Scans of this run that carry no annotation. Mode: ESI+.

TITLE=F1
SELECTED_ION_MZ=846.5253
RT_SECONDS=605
ProductMz, rel. int.
846.5201, 999
807.9827, 114
843.5848, 112
842.5757, 103
289.9557, 73
185.0652, 62
548.7544, 62
524.2862, 60
525.2999, 60
715.0541, 60
187.0612, 56
315.1763, 54
354.0444, 54
830.5931, 54
278.9426, 52
391.2004, 52
233.2051, 49
386.9573, 49
842.5109, 49
241.1512, 47
574.9474, 47
641.3554, 47
773.4252, 47
101.0928, 45
652.3089, 45
183.0961, 43
463.2314, 43
575.8383, 43

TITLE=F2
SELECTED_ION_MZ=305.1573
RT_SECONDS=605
ProductMz, rel. int.
305.1579, 999
270.9300, 146
145.0784, 124
238.9252, 91
260.8766, 91
187.1364, 77
123.9414, 73
213.2387, 73
91.0550, 70
113.0591, 59

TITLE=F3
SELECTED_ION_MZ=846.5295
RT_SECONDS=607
ProductMz, rel. int.
846.5257, 999
842.5858, 231
551.4299, 102
843.5811, 102
808.0095, 91
331.2211, 88
232.0856, 79
259.1232, 79
315.1745, 70
277.0724, 66
508.3073, 64
133.0873, 63
87.0456, 59
675.4151, 57
780.5394, 57
218.0747, 55
262.1156, 54
287.1421, 52
134.0902, 46
150.1349, 46
269.1289, 46
803.3854, 46
836.8907, 46
208.1444, 45
354.9566, 45
188.0618, 43
552.4681, 43
844.5938, 43

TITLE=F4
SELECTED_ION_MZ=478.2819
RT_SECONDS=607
ProductMz, rel. int.
478.2825, 999
89.0583, 368
475.8101, 336
467.3187, 276
277.2198, 267
177.1116, 166
411.2255, 152
251.0469, 143
90.0638, 134
139.0767, 134
207.0500, 134
113.1359, 120
452.2255, 120
476.3078, 120
133.0762, 115
215.0797, 115
262.1161, 115
331.2556, 115
367.2028, 106
331.1799, 101
458.1382, 101
93.0020, 97
233.1948, 97
134.0896, 92
203.1633, 92
221.1469, 92
121.0642, 87
148.0782, 87

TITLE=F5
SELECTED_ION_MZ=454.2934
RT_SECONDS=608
ProductMz, rel. int.
451.2962, 999
188.1027, 666
254.1375, 583
452.3086, 583
233.1923, 416
389.2171, 416
210.1304, 370
230.1630, 361
452.2381, 324
153.0665, 305
177.1055, 305
331.2174, 305
282.1800, 296
304.2016, 296
445.2903, 296
131.0708, 278
340.2047, 278
89.0668, 268
209.1238, 259
389.6940, 259
121.0741, 250
171.1041, 250
175.0963, 250
165.0845, 240
387.7413, 240
408.2174, 240
281.1411, 231
133.0603, 222

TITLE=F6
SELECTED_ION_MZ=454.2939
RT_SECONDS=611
ProductMz, rel. int.
451.2924, 999
445.2807, 479
452.3001, 356
232.1265, 308
165.0900, 267
243.1206, 260
248.1370, 253
188.1033, 246
386.7203, 240
191.1008, 233
353.1617, 205
89.0683, 198
342.1960, 192
386.7509, 192
389.2080, 192
390.2099, 192
326.2125, 185
415.1767, 178
131.0773, 171
202.8755, 171
387.7367, 171
389.2335, 171
454.2963, 171
121.0672, 164
342.6965, 164
426.7646, 164
263.0481, 157
265.1666, 157

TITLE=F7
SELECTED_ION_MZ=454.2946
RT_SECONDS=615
ProductMz, rel. int.
389.2173, 999
146.0927, 956
277.2107, 828
179.0855, 571
445.2802, 557
451.2912, 557
445.7843, 485
243.1122, 457
316.1925, 442
167.0206, 428
281.1705, 428
183.0995, 414
390.2159, 414
401.6533, 414
387.0062, 400
194.9089, 385
212.8825, 385
133.0866, 371
452.2494, 371
121.0657, 342
294.9327, 342
233.1881, 328
107.0854, 314
304.6973, 314
389.7151, 314
155.0679, 285
145.1074, 271
147.0808, 271

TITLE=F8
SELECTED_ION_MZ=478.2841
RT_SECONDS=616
ProductMz, rel. int.
478.2805, 999
411.2242, 572
475.7994, 311
210.1127, 261
165.0867, 256
476.2944, 231
467.2949, 201
275.1916, 191
188.0990, 181
304.1870, 181
89.0607, 166
144.9974, 161
430.9034, 156
175.1003, 151
404.8855, 151
232.1343, 146
133.0865, 141
233.2307, 141
337.2443, 141
420.2257, 141
119.0844, 135
233.0505, 135
461.2783, 135
177.1273, 130
452.2261, 130
467.8100, 130
411.7290, 125
140.0703, 120

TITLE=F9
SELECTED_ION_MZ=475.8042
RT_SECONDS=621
ProductMz, rel. int.
133.0843, 999
155.0987, 792
277.2185, 508
408.7533, 500
467.7959, 500
165.0925, 491
233.1827, 422
464.8181, 388
405.2663, 353
411.2362, 327
203.1116, 319
273.1703, 301
304.1916, 293
89.0566, 258
156.1021, 258
199.0928, 258
254.1434, 258
315.2269, 258
177.1095, 250
465.3151, 250
232.1267, 241
257.0699, 241
420.7892, 241
475.8025, 241
107.0506, 224
113.1298, 224
131.0704, 224
410.1378, 224

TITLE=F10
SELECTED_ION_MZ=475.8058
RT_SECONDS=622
ProductMz, rel. int.
133.0827, 999
232.1278, 970
408.7599, 720
89.0587, 610
473.8236, 507
459.2928, 478
465.3299, 360
467.7866, 353
121.0601, 345
467.3014, 338
107.0705, 330
325.2158, 330
199.0973, 316
199.1260, 287
165.0918, 279
283.1761, 279
292.1541, 272
456.7983, 257
465.2863, 250
345.7460, 242
374.8388, 242
233.1867, 228
346.2484, 228
411.7345, 228
221.1331, 220
182.0929, 206
419.2295, 206
326.2014, 198

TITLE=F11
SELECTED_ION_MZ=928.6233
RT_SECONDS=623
ProductMz, rel. int.
928.6191, 999
277.2142, 225
178.1191, 186
203.1193, 186
175.1002, 159
321.2352, 133
132.0749, 124
133.0913, 124
735.4800, 124
772.0594, 119
286.9714, 115
452.0015, 115
388.8516, 106
300.9479, 102
414.8300, 97
710.0207, 97
911.5930, 97
253.1499, 93
397.2513, 93
595.3400, 93
653.3350, 93
704.7110, 93
845.5447, 93
233.1896, 88
616.2642, 88
648.8210, 88
184.8830, 84
259.1125, 84

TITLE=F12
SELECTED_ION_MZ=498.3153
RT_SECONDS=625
ProductMz, rel. int.
495.3209, 999
495.2781, 263
166.0905, 250
121.0626, 162
487.3174, 142
452.2473, 138
277.2238, 122
165.0921, 115
442.7117, 115
89.0623, 111
496.3255, 111
437.2973, 105
494.3042, 105
219.1174, 101
348.2133, 95
409.2443, 95
324.7274, 91
304.1986, 88
177.1107, 84
276.1646, 84
302.2167, 84
495.2376, 84
147.0771, 81
221.1355, 81
303.1808, 81
431.7528, 81
433.2365, 81
87.0464, 78

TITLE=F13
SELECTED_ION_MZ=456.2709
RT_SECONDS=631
ProductMz, rel. int.
456.2721, 999
177.1106, 226
304.1955, 222
445.2792, 184
348.7176, 141
447.2441, 137
251.8824, 124
155.0716, 120
202.8582, 120
115.0374, 111
454.2669, 111
279.0589, 107
149.0975, 102
349.1805, 102
389.7198, 102
437.3996, 102
119.0518, 98
121.0635, 94
389.1893, 94
407.2182, 94
288.1495, 90
453.7715, 90
277.2207, 85
454.2965, 85
267.1461, 81
326.2126, 77
261.9558, 73
264.7959, 73

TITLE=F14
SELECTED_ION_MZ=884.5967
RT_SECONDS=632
ProductMz, rel. int.
884.5917, 999
233.1882, 148
277.2152, 146
867.5754, 117
133.0872, 111
89.0599, 86
713.4380, 78
868.5605, 73
541.3770, 62
868.6227, 60
277.0867, 58
205.1433, 55
308.1537, 55
177.1202, 53
203.1297, 53
277.2565, 53
255.1606, 51
304.2327, 51
707.7170, 51
121.0625, 49
768.8505, 49
87.0421, 47
149.0829, 46
165.0805, 46
193.1179, 46
657.2637, 44
184.8942, 42
265.1600, 42

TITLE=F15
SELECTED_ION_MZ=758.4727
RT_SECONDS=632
ProductMz, rel. int.
758.4758, 999
754.5308, 70
271.1513, 47
287.1430, 44
235.2006, 43
507.2779, 38
755.5234, 35
419.2256, 33
755.6367, 32
259.1168, 30
301.1613, 28
215.1857, 26
167.1078, 25
741.6776, 22
199.1032, 21
311.1914, 21
302.1607, 20
305.2408, 20
331.1646, 20
147.0820, 19
302.8508, 18
352.9725, 18
625.9834, 18
738.5085, 18
451.2204, 18
508.2589, 17
127.0358, 16

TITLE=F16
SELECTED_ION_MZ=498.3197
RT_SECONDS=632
ProductMz, rel. int.
495.3214, 999
496.3184, 409
254.1461, 249
114.1379, 211
495.2807, 181
121.0656, 173
124.0812, 160
304.1887, 160
247.0763, 152
298.1873, 152
187.1053, 143
321.2363, 143
232.1267, 131
289.6896, 131
495.8331, 131
234.2073, 126
277.2143, 126
487.3206, 126
430.7845, 122
166.0943, 118
221.1378, 118
409.2425, 118
133.0862, 110
416.2455, 110
489.8430, 110
498.3272, 110
134.0884, 105
270.1476, 105

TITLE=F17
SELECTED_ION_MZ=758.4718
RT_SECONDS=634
ProductMz, rel. int.
758.4759, 999
754.5177, 75
419.2213, 65
199.0936, 63
685.3891, 53
133.0883, 46
276.1121, 40
755.5241, 36
347.1718, 35
436.2236, 34
243.1196, 31
464.2550, 29
331.1692, 27
463.2833, 26
183.1079, 26
171.0609, 24
232.1690, 24
136.1032, 23
279.2133, 23
260.1094, 21
303.1407, 21
551.3087, 21
686.3672, 21
333.1416, 20
755.7660, 20
391.1991, 20
737.5193, 20
185.0768, 18

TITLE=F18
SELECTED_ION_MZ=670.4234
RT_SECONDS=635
ProductMz, rel. int.
670.4230, 999
597.3295, 60
243.1208, 59
199.0930, 48
667.4772, 43
155.0669, 29
133.0862, 23
375.1891, 22
134.0802, 21
347.1696, 21
604.3773, 20
668.4135, 20
649.4399, 19
650.4432, 19
667.0350, 18
246.1089, 17
315.1841, 17
463.2575, 17
419.2244, 17
233.2029, 16
667.5410, 16
171.0650, 15
147.0715, 15

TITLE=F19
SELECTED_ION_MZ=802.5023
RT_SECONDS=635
ProductMz, rel. int.
802.5038, 999
798.5453, 134
216.0896, 57
375.1972, 52
463.2468, 48
799.5532, 44
234.1980, 41
243.1208, 36
271.1533, 36
199.0907, 31
211.1345, 31
799.5042, 31
246.1317, 30
296.1932, 30
80.9501, 29
322.1845, 29
288.1494, 29
771.1200, 29
233.1900, 27
447.2642, 27
135.0854, 26
264.9279, 25
326.7979, 25
612.8228, 23
800.5424, 23
247.2186, 23
133.0770, 22
162.9955, 22

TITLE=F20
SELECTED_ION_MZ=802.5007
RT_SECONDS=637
ProductMz, rel. int.
802.5023, 999
798.5453, 159
799.5569, 93
171.0613, 61
254.1435, 42
232.0962, 39
287.1418, 38
243.1200, 36
744.4297, 33
595.3264, 31
800.4068, 31
80.9472, 30
454.3237, 29
781.5075, 28
257.0698, 27
800.5187, 27
551.2979, 26
730.4103, 26
519.7856, 25
646.6835, 24
692.6501, 24
770.1998, 24
306.1288, 23
369.8050, 23
596.3383, 23
626.4091, 23
391.1925, 22
375.2039, 21

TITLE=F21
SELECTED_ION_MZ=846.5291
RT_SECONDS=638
ProductMz, rel. int.
846.5291, 999
843.5820, 223
842.5754, 181
507.2787, 102
825.5349, 93
199.0929, 81
233.1874, 81
656.7062, 81
227.1254, 72
89.0571, 69
479.2506, 69
843.4767, 66
271.1481, 64
844.5837, 62
595.3243, 55
135.1288, 52
841.7968, 52
551.3005, 48
713.4562, 48
120.0888, 47
463.2462, 47
599.2308, 47
313.2714, 45
799.1645, 45
331.1385, 41
774.4645, 41
809.1177, 41
258.1093, 40

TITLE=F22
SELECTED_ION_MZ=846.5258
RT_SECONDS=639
ProductMz, rel. int.
846.5328, 999
842.5962, 79
669.4213, 78
843.5767, 75
331.2153, 59
375.2089, 50
207.0188, 47
595.3374, 42
144.9578, 39
201.1000, 39
280.2301, 39
297.1512, 39
531.2825, 39
80.9481, 38
274.8316, 38
559.2893, 38
717.4935, 38
808.9984, 38
321.2484, 35
665.8519, 35
829.5594, 35
216.0884, 33
134.0895, 32
278.2043, 32
773.4473, 32
842.5192, 32
184.8838, 31
239.1499, 31

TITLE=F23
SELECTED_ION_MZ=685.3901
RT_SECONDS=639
ProductMz, rel. int.
685.3981, 999
683.4339, 198
683.3962, 172
682.8903, 145
683.3602, 141
283.9407, 119
280.7685, 110
345.8997, 110
536.0300, 110
277.2175, 101
683.6399, 101
473.8610, 97
626.4432, 97
641.2564, 97
233.9475, 92
350.8226, 92
264.0859, 88
387.7701, 84
407.2955, 84
626.3843, 79
665.2843, 79
611.3034, 70
246.9241, 66
622.0087, 62
683.5787, 62
550.8636, 57
314.0809, 53
537.6550, 48

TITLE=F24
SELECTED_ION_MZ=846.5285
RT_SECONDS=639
ProductMz, rel. int.
846.5297, 999
842.5701, 174
843.5994, 85
773.4319, 72
419.2017, 70
359.1999, 68
221.1394, 56
271.1495, 55
844.6894, 55
387.2168, 53
568.2723, 53
774.4436, 49
261.0644, 48
188.0650, 46
801.7717, 46
491.3236, 44
733.3917, 44
486.2888, 43
667.8676, 43
198.0076, 41
259.1115, 41
184.8921, 37
233.1831, 37
245.1353, 37
269.9292, 37
293.9363, 37
386.2641, 37
421.8435, 37

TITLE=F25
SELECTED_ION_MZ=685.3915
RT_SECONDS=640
ProductMz, rel. int.
685.3974, 999
683.3858, 223
353.2827, 132
364.1677, 99
333.0673, 78
572.8312, 75
682.4839, 75
639.2145, 69
199.0961, 66
251.1545, 63
590.5724, 63
622.7886, 63
343.8807, 57
479.3841, 57
540.8264, 51
77.0630, 48
682.4308, 48
244.8381, 42
371.7484, 42
398.7606, 42
344.8332, 36
439.9381, 36
229.0668, 33

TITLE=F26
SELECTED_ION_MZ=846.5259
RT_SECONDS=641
ProductMz, rel. int.
846.5250, 999
842.5782, 120
843.6012, 91
243.1181, 83
199.0915, 73
202.0795, 69
844.5853, 62
507.2919, 60
315.1773, 57
235.1970, 54
843.7245, 48
768.7165, 45
413.8946, 44
803.6405, 44
843.5637, 44
347.1671, 42
279.2320, 41
844.5330, 41
87.0454, 40
250.9979, 38
419.2339, 38
523.2667, 38
345.1838, 37
445.8876, 37
611.3276, 37
164.9204, 35
183.0962, 35
195.0106, 35

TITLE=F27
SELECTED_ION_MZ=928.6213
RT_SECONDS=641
ProductMz, rel. int.
928.6183, 999
233.1927, 294
89.0551, 208
87.0476, 156
133.0708, 147
279.2332, 137
540.9968, 137
851.1956, 133
277.2535, 123
925.0400, 123
250.0592, 118
277.2198, 118
89.0679, 114
234.1876, 114
362.9233, 114
275.1985, 109
411.8785, 109
461.1601, 109
523.2719, 109
753.7490, 104
216.0974, 99
382.3085, 99
581.3872, 99
758.4823, 99
163.1033, 95
411.3120, 95
831.5291, 95
371.2246, 90

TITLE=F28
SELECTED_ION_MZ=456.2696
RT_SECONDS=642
ProductMz, rel. int.
456.2684, 999
177.1087, 244
389.2180, 240
445.2923, 171
147.0620, 162
207.0514, 162
210.1205, 150
446.2864, 134
165.0866, 130
318.0425, 118
407.2027, 118
445.7762, 118
282.1811, 114
200.0901, 110
205.1230, 110
121.0611, 106
133.1006, 106
379.9620, 102
389.7214, 97
82.9444, 93
133.0827, 93
149.0927, 93
243.1625, 93
315.1691, 93
188.1060, 89
283.8664, 89
335.9940, 89
221.1487, 85

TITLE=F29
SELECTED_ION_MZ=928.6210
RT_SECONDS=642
ProductMz, rel. int.
928.6273, 999
233.1847, 155
133.0894, 140
924.0251, 140
713.4458, 122
911.6135, 115
136.0874, 108
87.0473, 101
259.2114, 97
277.0883, 97
665.6897, 86
926.5512, 86
121.0628, 83
326.8951, 79
642.7782, 75
637.7421, 72
212.0189, 68
567.9608, 68
583.2572, 68
676.0905, 68
757.4423, 68
99.0758, 65
352.7872, 65
575.6392, 65
604.6775, 61
758.4898, 61
265.1570, 57
559.3737, 57

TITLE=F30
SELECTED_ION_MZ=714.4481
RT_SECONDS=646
ProductMz, rel. int.
714.4482, 999
287.1453, 42
711.5007, 42
710.4986, 41
479.2399, 37
227.1190, 32
171.0609, 31
419.2291, 30
243.1214, 29
391.1972, 26
139.0740, 25
375.1933, 24
277.2195, 23
279.0776, 23
480.2503, 23
315.1762, 22
155.0700, 21
641.3583, 21
216.0924, 20
233.1926, 20
643.3325, 20
156.0797, 19
419.2096, 19
199.0909, 18
91.0648, 18
711.4163, 18

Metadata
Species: Citrus sinensis
MS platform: maXis 4G
Study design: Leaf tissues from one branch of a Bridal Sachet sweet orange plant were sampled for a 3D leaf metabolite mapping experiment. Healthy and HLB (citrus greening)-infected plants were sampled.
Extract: ethanol (100%)
Material: leaf
Dataset: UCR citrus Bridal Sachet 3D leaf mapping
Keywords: citrus, orange, HLB, greening, leaf
